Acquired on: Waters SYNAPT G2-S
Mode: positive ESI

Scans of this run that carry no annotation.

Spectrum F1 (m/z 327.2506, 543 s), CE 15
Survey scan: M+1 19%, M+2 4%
peaks = [(116.051, 54), (149.107, 30), (162.125, 32), (166.947, 49), (171.078, 30), (178.098, 30), (178.973, 33), (186.218, 48), (193.073, 42), (224.914, 38), (229.914, 37), (238.137, 39), (261.071, 34), (283.038, 29), (283.170, 44), (310.862, 41), (321.920, 32), (327.251, 100)]

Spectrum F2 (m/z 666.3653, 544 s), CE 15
peaks = [(127.037, 12), (226.953, 7), (261.324, 16), (270.285, 6), (331.214, 6), (346.789, 7), (382.233, 6), (427.727, 8), (430.812, 6), (449.226, 7), (452.232, 6), (521.314, 7), (583.655, 8), (588.684, 15), (600.827, 9), (620.890, 6), (629.425, 10), (666.365, 100)]

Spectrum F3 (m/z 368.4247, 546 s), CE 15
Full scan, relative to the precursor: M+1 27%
peaks = [(113.045, 2), (121.150, 2), (130.068, 3), (141.863, 3), (161.858, 2), (183.139, 2), (203.045, 2), (254.794, 2), (284.713, 3), (291.158, 3), (295.308, 3), (324.333, 2), (328.217, 3), (330.097, 2), (339.668, 3), (341.939, 2), (346.746, 2), (368.425, 100)]

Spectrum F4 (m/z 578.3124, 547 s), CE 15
peaks = [(167.068, 3), (177.180, 3), (207.000, 6), (258.984, 3), (271.154, 5), (287.143, 5), (343.228, 4), (344.136, 4), (371.160, 4), (398.381, 5), (481.390, 3), (501.126, 4), (512.219, 5), (521.950, 5), (549.932, 3), (552.314, 4), (578.308, 83), (578.319, 100)]

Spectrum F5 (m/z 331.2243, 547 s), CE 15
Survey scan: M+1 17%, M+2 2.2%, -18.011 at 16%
peaks = [(119.009, 36), (162.099, 57), (167.989, 57), (170.947, 50), (173.135, 95), (182.898, 76), (240.263, 43), (246.878, 40), (247.224, 33), (258.185, 100), (269.280, 55), (272.187, 36), (276.098, 48), (311.790, 74), (331.223, 50)]

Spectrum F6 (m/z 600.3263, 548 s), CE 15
peaks = [(197.020, 22), (244.891, 30), (264.930, 20), (265.880, 28), (311.049, 64), (329.826, 24), (338.416, 19), (348.815, 27), (357.892, 22), (358.783, 23), (417.060, 26), (507.270, 24), (519.403, 36), (540.262, 26), (549.696, 21), (595.329, 23), (600.321, 100), (600.332, 51)]

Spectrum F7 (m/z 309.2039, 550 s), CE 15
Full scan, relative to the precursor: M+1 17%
peaks = [(107.085, 57), (111.961, 54), (130.099, 52), (142.887, 69), (150.056, 57), (158.903, 100), (161.127, 92), (165.926, 62), (172.025, 52), (181.118, 54), (184.112, 56), (237.271, 67), (252.180, 77), (263.126, 69), (263.765, 59), (280.037, 62), (303.900, 89), (309.205, 71)]

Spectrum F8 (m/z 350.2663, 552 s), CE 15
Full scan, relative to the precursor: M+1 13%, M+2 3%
peaks = [(111.046, 85), (146.911, 37), (150.973, 37), (153.039, 45), (170.097, 31), (171.112, 50), (171.121, 100), (203.139, 29), (207.118, 27), (225.122, 29), (230.145, 35), (254.250, 45), (280.081, 41), (292.143, 45), (304.253, 33), (307.302, 31), (307.320, 52), (308.296, 46)]

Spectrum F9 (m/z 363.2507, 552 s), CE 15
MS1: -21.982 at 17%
peaks = [(131.086, 72), (138.052, 48), (184.890, 97), (184.985, 66), (185.041, 66), (210.107, 52), (213.107, 97), (218.032, 93), (229.105, 59), (233.067, 100), (238.139, 76), (260.009, 52), (288.256, 76), (318.241, 83), (337.082, 76), (361.147, 66)]

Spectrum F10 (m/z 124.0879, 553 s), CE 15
peaks = [(109.057, 30), (124.087, 100)]

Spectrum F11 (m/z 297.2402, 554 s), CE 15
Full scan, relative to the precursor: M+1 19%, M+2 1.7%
peaks = [(111.080, 41), (120.123, 43), (159.037, 49), (163.940, 45), (182.059, 51), (200.073, 45), (202.882, 87), (209.168, 43), (210.037, 48), (218.833, 48), (238.139, 45), (246.261, 52), (250.121, 47), (277.785, 52), (279.123, 55), (279.328, 60), (280.997, 100), (297.238, 45)]

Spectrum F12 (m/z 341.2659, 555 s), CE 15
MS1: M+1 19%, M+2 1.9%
peaks = [(100.112, 5), (109.103, 4), (157.876, 14), (164.930, 9), (166.966, 5), (196.086, 4), (201.051, 5), (238.053, 4), (246.123, 4), (281.264, 3), (289.140, 4), (297.008, 4), (298.275, 18), (300.183, 4), (301.140, 3), (311.704, 5), (328.201, 6), (341.267, 100)]

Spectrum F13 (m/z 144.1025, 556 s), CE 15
peaks = [(103.473, 65), (116.063, 100), (144.104, 97)]

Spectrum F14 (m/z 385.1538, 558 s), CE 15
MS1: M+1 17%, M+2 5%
peaks = [(142.908, 51), (169.836, 43), (174.054, 58), (183.795, 56), (195.853, 52), (206.102, 46), (236.742, 64), (248.151, 43), (262.230, 58), (263.172, 43), (272.063, 100), (273.026, 56), (292.274, 69), (295.301, 44), (325.150, 49), (344.985, 44), (347.775, 46), (359.153, 57)]

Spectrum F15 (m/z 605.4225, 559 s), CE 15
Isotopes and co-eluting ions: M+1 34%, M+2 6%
peaks = [(180.066, 6), (191.970, 6), (198.865, 6), (216.840, 6), (262.771, 9), (268.848, 17), (305.733, 6), (323.898, 7), (333.158, 7), (346.797, 6), (413.248, 7), (415.027, 6), (439.135, 13), (478.562, 9), (479.147, 6), (483.865, 12), (573.148, 19), (605.425, 100)]

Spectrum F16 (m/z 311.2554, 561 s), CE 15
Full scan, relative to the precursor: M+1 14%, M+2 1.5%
peaks = [(108.042, 17), (117.026, 22), (121.078, 41), (132.081, 28), (135.090, 17), (149.070, 18), (156.012, 21), (156.083, 27), (178.985, 17), (181.082, 17), (183.032, 17), (193.110, 26), (207.019, 28), (240.073, 36), (255.079, 18), (272.157, 26), (293.140, 34), (311.257, 100)]

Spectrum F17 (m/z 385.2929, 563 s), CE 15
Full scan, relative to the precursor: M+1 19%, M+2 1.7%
peaks = [(108.864, 7), (141.927, 9), (149.925, 13), (184.803, 11), (184.888, 15), (190.803, 10), (198.964, 8), (260.710, 11), (286.304, 7), (291.358, 9), (291.745, 8), (312.111, 8), (316.795, 8), (331.958, 12), (343.367, 9), (372.799, 9), (385.292, 100), (385.297, 62)]

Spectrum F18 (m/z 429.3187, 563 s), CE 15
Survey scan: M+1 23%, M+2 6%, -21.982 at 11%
peaks = [(158.966, 25), (168.982, 9), (184.892, 16), (200.860, 8), (230.077, 11), (235.018, 8), (259.056, 6), (259.952, 16), (283.257, 8), (310.277, 8), (311.215, 7), (311.254, 6), (311.293, 26), (312.300, 6), (314.851, 8), (332.980, 7), (403.982, 8), (429.318, 100)]

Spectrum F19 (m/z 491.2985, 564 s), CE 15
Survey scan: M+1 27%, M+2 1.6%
peaks = [(181.009, 12), (184.890, 11), (200.861, 20), (229.148, 15), (242.015, 12), (311.252, 11), (330.792, 12), (348.063, 12), (350.267, 11), (361.794, 10), (365.154, 11), (441.202, 12), (446.967, 11), (453.310, 15), (481.349, 11), (484.830, 14), (485.886, 25), (491.302, 100)]

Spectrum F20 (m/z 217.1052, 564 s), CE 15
peaks = [(106.070, 60), (115.054, 56), (121.085, 100), (135.012, 91), (143.073, 56), (147.088, 44), (152.058, 37), (175.097, 44), (183.054, 84), (201.049, 77), (217.104, 51)]

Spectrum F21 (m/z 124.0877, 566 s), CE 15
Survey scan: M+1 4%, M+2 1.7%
peaks = [(105.991, 86), (106.068, 66), (108.045, 69), (108.994, 100), (117.001, 76)]

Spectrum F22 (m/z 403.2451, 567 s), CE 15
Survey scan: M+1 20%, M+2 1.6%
peaks = [(171.070, 4), (186.015, 5), (214.068, 4), (216.091, 6), (217.046, 4), (224.109, 6), (245.070, 5), (249.119, 5), (264.980, 4), (283.258, 8), (283.265, 20), (289.333, 7), (325.136, 6), (331.679, 5), (338.846, 6), (348.129, 6), (348.286, 5), (403.245, 100)]

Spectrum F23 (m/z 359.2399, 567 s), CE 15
peaks = [(117.069, 5), (137.082, 9), (137.977, 4), (174.089, 6), (184.887, 13), (210.102, 5), (224.025, 6), (224.029, 7), (228.921, 8), (229.076, 4), (288.271, 7), (294.179, 5), (321.149, 9), (321.238, 5), (323.298, 5), (334.099, 7), (359.240, 100)]

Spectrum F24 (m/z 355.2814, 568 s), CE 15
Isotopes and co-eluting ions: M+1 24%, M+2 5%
peaks = [(103.075, 5), (166.827, 3), (170.099, 5), (175.099, 6), (193.085, 6), (197.960, 4), (199.086, 4), (231.140, 3), (239.097, 5), (255.122, 6), (261.918, 3), (283.151, 4), (288.170, 4), (312.170, 4), (315.968, 4), (355.282, 100)]

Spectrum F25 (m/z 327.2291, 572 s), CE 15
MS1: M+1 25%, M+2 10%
peaks = [(148.944, 94), (154.970, 40), (175.037, 38), (180.868, 70), (184.893, 100), (186.227, 55), (187.224, 51), (200.119, 49), (224.116, 36), (227.046, 36), (245.909, 55), (251.259, 49), (255.122, 55), (257.268, 45), (269.088, 74), (271.152, 70), (281.219, 53), (306.197, 57)]

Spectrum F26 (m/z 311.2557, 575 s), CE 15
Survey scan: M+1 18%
peaks = [(115.151, 14), (119.913, 14), (129.076, 9), (152.095, 9), (155.873, 10), (164.068, 10), (169.202, 11), (181.088, 9), (183.785, 9), (231.815, 11), (231.970, 15), (241.173, 14), (243.273, 11), (253.216, 9), (277.996, 14), (307.230, 9), (308.279, 10), (311.259, 100)]

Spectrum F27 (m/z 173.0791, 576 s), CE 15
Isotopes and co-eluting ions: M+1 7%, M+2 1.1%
peaks = [(103.030, 29), (118.047, 71), (118.066, 31), (129.060, 29), (130.064, 44), (132.078, 100), (136.089, 80), (144.082, 40), (145.067, 27), (156.085, 33), (158.077, 29), (159.095, 62)]

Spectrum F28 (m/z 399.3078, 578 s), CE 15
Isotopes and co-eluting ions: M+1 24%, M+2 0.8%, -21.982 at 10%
peaks = [(111.143, 1), (151.928, 1), (192.855, 2), (244.845, 2), (283.264, 5), (283.273, 2), (284.270, 2), (285.728, 2), (323.389, 2), (330.882, 2), (331.214, 2), (340.868, 2), (347.829, 2), (355.346, 1), (369.871, 1), (369.994, 2), (386.012, 1), (399.308, 100)]

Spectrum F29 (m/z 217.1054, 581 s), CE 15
peaks = [(108.072, 37), (115.056, 83), (123.053, 39), (128.063, 61), (130.067, 49), (133.077, 59), (139.040, 71), (146.072, 68), (160.100, 46), (172.116, 37), (175.040, 44), (186.079, 46), (193.098, 68), (201.132, 34), (211.764, 100), (215.077, 39), (217.106, 49)]

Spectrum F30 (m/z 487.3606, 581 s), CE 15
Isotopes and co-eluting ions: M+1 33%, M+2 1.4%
peaks = [(158.965, 8), (174.996, 10), (184.893, 10), (189.048, 8), (200.861, 15), (207.212, 7), (216.837, 11), (218.838, 7), (226.877, 9), (238.950, 7), (247.962, 13), (255.858, 8), (284.811, 15), (323.131, 8), (423.161, 23), (429.339, 11), (470.474, 10), (487.359, 100)]

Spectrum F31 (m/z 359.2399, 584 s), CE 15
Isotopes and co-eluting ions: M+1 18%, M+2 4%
peaks = [(157.065, 3), (184.894, 6), (218.151, 3), (224.030, 4), (239.061, 3), (249.095, 3), (257.168, 3), (265.834, 5), (275.103, 3), (290.708, 3), (304.211, 4), (306.814, 4), (315.138, 4), (336.865, 7), (338.960, 4), (353.075, 7), (359.235, 24), (359.242, 100)]

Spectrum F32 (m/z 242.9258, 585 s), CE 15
peaks = [(117.057, 58), (125.071, 36), (128.062, 42), (135.094, 96), (142.073, 98), (147.083, 39), (154.063, 28), (175.100, 78), (180.164, 28), (182.100, 46), (186.103, 68), (187.101, 46), (187.132, 100), (212.128, 52), (214.098, 38), (227.755, 60)]

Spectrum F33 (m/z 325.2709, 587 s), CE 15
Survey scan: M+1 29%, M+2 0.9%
peaks = [(105.053, 6), (141.070, 4), (145.973, 6), (162.102, 4), (171.113, 6), (172.112, 5), (184.887, 4), (185.083, 4), (186.220, 8), (194.961, 4), (205.097, 4), (210.905, 6), (239.120, 5), (254.118, 7), (284.991, 6), (289.074, 4), (307.292, 9), (325.271, 100)]

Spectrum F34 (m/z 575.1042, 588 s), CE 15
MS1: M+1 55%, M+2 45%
peaks = [(150.975, 100), (173.173, 68), (175.032, 53), (200.846, 53), (216.834, 55), (245.004, 80), (250.971, 60), (273.898, 63), (345.167, 60), (350.165, 55), (510.564, 73), (511.184, 58), (515.340, 83), (527.715, 88), (531.246, 63), (537.465, 58), (545.370, 70), (547.319, 95)]

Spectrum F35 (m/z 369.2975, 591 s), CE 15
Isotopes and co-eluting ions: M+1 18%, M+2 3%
peaks = [(123.096, 9), (143.027, 9), (173.128, 10), (178.901, 9), (183.224, 8), (201.021, 8), (201.953, 14), (203.821, 16), (221.271, 8), (234.033, 8), (301.911, 11), (308.868, 11), (312.694, 8), (334.234, 13), (340.790, 10), (355.065, 8), (369.296, 100), (369.303, 27)]

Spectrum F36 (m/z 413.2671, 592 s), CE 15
peaks = [(119.035, 100), (131.072, 32), (132.104, 17), (161.133, 18), (162.094, 33), (202.077, 17), (215.073, 29), (234.125, 20), (240.031, 21), (247.186, 19), (254.906, 30), (266.005, 23), (295.222, 22), (296.911, 18), (314.164, 20), (326.672, 50), (346.235, 26), (347.331, 19)]

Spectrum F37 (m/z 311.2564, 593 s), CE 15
peaks = [(145.102, 82), (149.098, 87), (150.067, 56), (160.101, 77), (160.109, 66), (184.887, 51), (184.893, 100), (189.047, 87), (193.104, 63), (200.865, 44), (201.199, 54), (211.114, 61), (211.132, 63), (243.020, 59), (245.082, 75), (282.280, 49), (296.296, 66), (311.254, 59)]

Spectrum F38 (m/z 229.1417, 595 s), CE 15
peaks = [(107.060, 89), (127.165, 71), (132.083, 77), (147.101, 71), (148.086, 53), (157.075, 54), (160.108, 65), (173.106, 63), (174.130, 71), (175.135, 60), (176.859, 77), (189.119, 69), (189.895, 77), (191.078, 100), (201.043, 63), (203.157, 54), (225.998, 97), (229.143, 77)]

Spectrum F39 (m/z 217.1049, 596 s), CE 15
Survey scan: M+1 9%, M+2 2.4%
peaks = [(102.046, 41), (108.080, 49), (118.055, 43), (123.092, 29), (145.078, 37), (148.089, 94), (173.078, 27), (174.125, 39), (176.108, 100), (177.052, 37), (178.065, 45), (185.941, 45), (202.136, 43)]

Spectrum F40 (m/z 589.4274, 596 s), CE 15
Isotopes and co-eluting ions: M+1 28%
peaks = [(104.947, 56), (198.989, 39), (236.973, 38), (242.846, 41), (242.928, 36), (243.900, 62), (252.879, 41), (255.901, 59), (264.919, 64), (283.827, 36), (299.188, 41), (425.214, 62), (433.933, 44), (441.010, 56), (441.207, 38), (455.165, 43), (541.822, 54), (589.429, 100)]

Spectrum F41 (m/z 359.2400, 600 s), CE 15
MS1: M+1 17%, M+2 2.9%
peaks = [(100.112, 6), (110.882, 5), (134.076, 3), (143.089, 4), (148.120, 3), (166.131, 3), (184.889, 4), (242.112, 5), (243.163, 5), (264.200, 4), (269.305, 3), (271.134, 5), (295.185, 3), (303.126, 3), (313.722, 4), (322.713, 3), (341.239, 3), (359.240, 100)]

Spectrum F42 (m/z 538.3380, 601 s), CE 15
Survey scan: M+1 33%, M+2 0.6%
peaks = [(118.972, 54), (142.936, 37), (156.084, 54), (201.860, 40), (232.816, 37), (251.159, 45), (268.849, 100), (288.846, 47), (318.999, 40), (323.189, 38), (328.676, 41), (358.247, 78), (401.087, 37), (421.462, 38), (467.742, 42), (474.233, 42), (478.313, 49), (530.314, 48)]

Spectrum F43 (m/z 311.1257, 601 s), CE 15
peaks = [(126.977, 56), (130.047, 56), (134.072, 85), (135.095, 73), (147.066, 47), (168.084, 100), (170.150, 74), (172.170, 47), (182.845, 44), (214.124, 41), (240.135, 44), (241.280, 53), (249.894, 47), (271.335, 59), (294.951, 65), (297.184, 74)]

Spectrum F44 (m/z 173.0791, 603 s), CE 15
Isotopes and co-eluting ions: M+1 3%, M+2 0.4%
peaks = [(117.073, 45), (124.890, 49), (126.923, 60), (131.061, 47), (132.079, 74), (132.083, 100), (133.065, 45), (134.098, 69), (135.076, 45), (136.909, 47), (143.076, 45), (144.081, 56), (145.083, 47), (146.149, 63), (159.092, 49), (159.100, 56), (162.083, 72), (162.136, 45)]

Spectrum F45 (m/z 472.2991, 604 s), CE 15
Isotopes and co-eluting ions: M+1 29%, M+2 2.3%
peaks = [(133.107, 41), (144.930, 46), (150.014, 41), (174.030, 49), (184.890, 59), (191.153, 51), (200.866, 100), (217.938, 62), (278.039, 44), (306.122, 41), (339.757, 77), (339.880, 56), (393.332, 49), (407.431, 92), (410.042, 51), (419.062, 44), (433.264, 59), (453.144, 46)]

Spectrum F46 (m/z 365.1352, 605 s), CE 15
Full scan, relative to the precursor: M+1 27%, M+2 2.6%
peaks = [(147.095, 50), (157.097, 61), (167.200, 35), (194.123, 33), (197.072, 65), (226.221, 41), (240.983, 46), (241.144, 37), (265.127, 30), (324.332, 48), (356.350, 48), (357.819, 33), (365.139, 100)]

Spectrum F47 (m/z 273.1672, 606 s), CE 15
peaks = [(104.854, 23), (128.084, 19), (129.012, 28), (135.978, 22), (146.078, 18), (155.033, 19), (161.196, 26), (171.980, 29), (181.085, 18), (188.089, 18), (192.065, 27), (209.016, 19), (222.262, 25), (228.257, 22), (232.749, 19), (237.254, 27), (251.843, 34), (273.170, 100)]

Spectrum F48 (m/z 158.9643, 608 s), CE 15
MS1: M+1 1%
peaks = [(104.051, 45), (131.060, 98), (132.071, 48), (142.070, 65), (143.073, 100)]

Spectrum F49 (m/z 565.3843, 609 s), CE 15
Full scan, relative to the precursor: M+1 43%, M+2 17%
peaks = [(128.958, 100), (156.177, 65), (158.962, 99), (158.969, 95), (226.956, 49), (250.944, 50), (252.115, 58), (262.813, 77), (282.278, 60), (296.906, 50), (388.196, 43), (479.403, 48), (486.657, 55), (508.435, 45), (520.862, 60), (524.280, 52), (549.872, 65), (565.390, 43)]

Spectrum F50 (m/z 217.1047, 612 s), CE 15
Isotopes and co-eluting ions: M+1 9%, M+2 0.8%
peaks = [(120.084, 41), (127.123, 100), (136.113, 49), (140.063, 41), (143.948, 65), (144.068, 43), (149.085, 54), (160.091, 41), (160.109, 41), (173.108, 76), (174.127, 81), (175.121, 92), (176.047, 76), (177.119, 70), (190.842, 41), (195.805, 95), (200.081, 87), (213.273, 51)]

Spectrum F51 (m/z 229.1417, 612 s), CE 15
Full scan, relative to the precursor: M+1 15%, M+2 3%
peaks = [(110.080, 31), (142.070, 15), (144.069, 19), (144.081, 32), (145.076, 16), (148.089, 100), (149.012, 19), (156.071, 15), (162.092, 23), (164.082, 23), (172.113, 15), (173.116, 27), (174.130, 60), (186.081, 22), (197.067, 18), (212.238, 41), (229.141, 53)]

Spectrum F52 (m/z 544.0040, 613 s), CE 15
peaks = [(157.046, 53), (160.903, 34), (175.032, 52), (184.889, 97), (190.912, 37), (206.999, 55), (216.835, 44), (260.053, 31), (291.173, 36), (337.800, 42), (343.071, 59), (391.886, 30), (411.754, 62), (431.527, 100), (452.302, 28), (495.311, 47), (513.039, 31), (538.233, 25)]

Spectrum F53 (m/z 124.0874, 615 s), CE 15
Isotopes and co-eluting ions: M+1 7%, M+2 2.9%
peaks = [(105.016, 60), (108.068, 74), (109.129, 30), (112.009, 47), (114.064, 42), (117.121, 34), (124.089, 100)]

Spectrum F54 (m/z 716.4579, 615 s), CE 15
peaks = [(106.950, 4), (154.107, 1), (174.936, 3), (242.930, 2), (261.973, 1), (334.129, 2), (340.949, 1), (350.801, 2), (377.068, 1), (395.305, 2), (450.920, 1), (543.711, 2), (550.068, 1), (648.243, 1), (651.298, 1), (671.891, 2), (700.888, 1), (716.458, 100)]

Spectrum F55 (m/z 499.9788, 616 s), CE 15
peaks = [(115.918, 36), (162.092, 32), (173.036, 29), (181.024, 41), (184.893, 100), (201.075, 45), (210.939, 64), (213.017, 55), (278.927, 41), (297.973, 48), (321.121, 35), (340.255, 52), (340.707, 41), (356.145, 53), (386.243, 59), (404.007, 36), (421.387, 32), (484.585, 64)]

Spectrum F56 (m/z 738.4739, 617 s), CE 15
peaks = [(124.919, 28), (223.094, 58), (224.003, 100), (234.898, 29), (244.934, 28), (285.852, 42), (353.828, 28), (375.457, 54), (382.892, 32), (401.228, 32), (469.081, 50), (546.769, 32), (589.282, 78), (607.177, 26), (609.463, 33), (672.438, 31), (683.455, 28), (730.749, 35)]

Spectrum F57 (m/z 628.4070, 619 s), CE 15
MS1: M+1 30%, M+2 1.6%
peaks = [(184.890, 1), (236.769, 1), (247.052, 1), (261.837, 1), (314.786, 1), (337.823, 1), (377.072, 1), (429.822, 1), (440.138, 1), (441.900, 1), (492.477, 1), (536.181, 1), (553.154, 1), (554.920, 1), (566.816, 1), (582.702, 1), (592.080, 1), (628.407, 100)]

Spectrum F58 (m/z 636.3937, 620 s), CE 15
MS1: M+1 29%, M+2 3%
peaks = [(269.302, 6), (278.332, 5), (296.164, 11), (312.872, 5), (375.172, 6), (401.263, 10), (402.842, 6), (405.904, 6), (440.825, 6), (477.320, 6), (499.791, 8), (509.349, 9), (528.878, 6), (553.099, 10), (559.131, 5), (606.384, 27), (606.406, 13), (636.392, 100)]

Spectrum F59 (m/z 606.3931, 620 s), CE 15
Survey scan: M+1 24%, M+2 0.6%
peaks = [(184.890, 1), (200.866, 1), (268.853, 1), (285.077, 1), (335.091, 1), (342.177, 1), (355.075, 1), (402.276, 1), (423.108, 1), (464.336, 1), (473.047, 1), (484.965, 1), (529.717, 1), (538.821, 1), (541.081, 1), (566.923, 1), (575.547, 1), (606.394, 100)]

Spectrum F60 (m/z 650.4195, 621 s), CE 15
peaks = [(128.957, 40), (174.941, 76), (219.060, 35), (226.955, 40), (255.059, 50), (284.810, 34), (292.254, 40), (313.233, 63), (379.944, 43), (381.789, 46), (382.776, 48), (468.759, 40), (477.349, 33), (560.713, 36), (572.596, 46), (584.380, 100), (584.884, 62), (625.188, 34)]
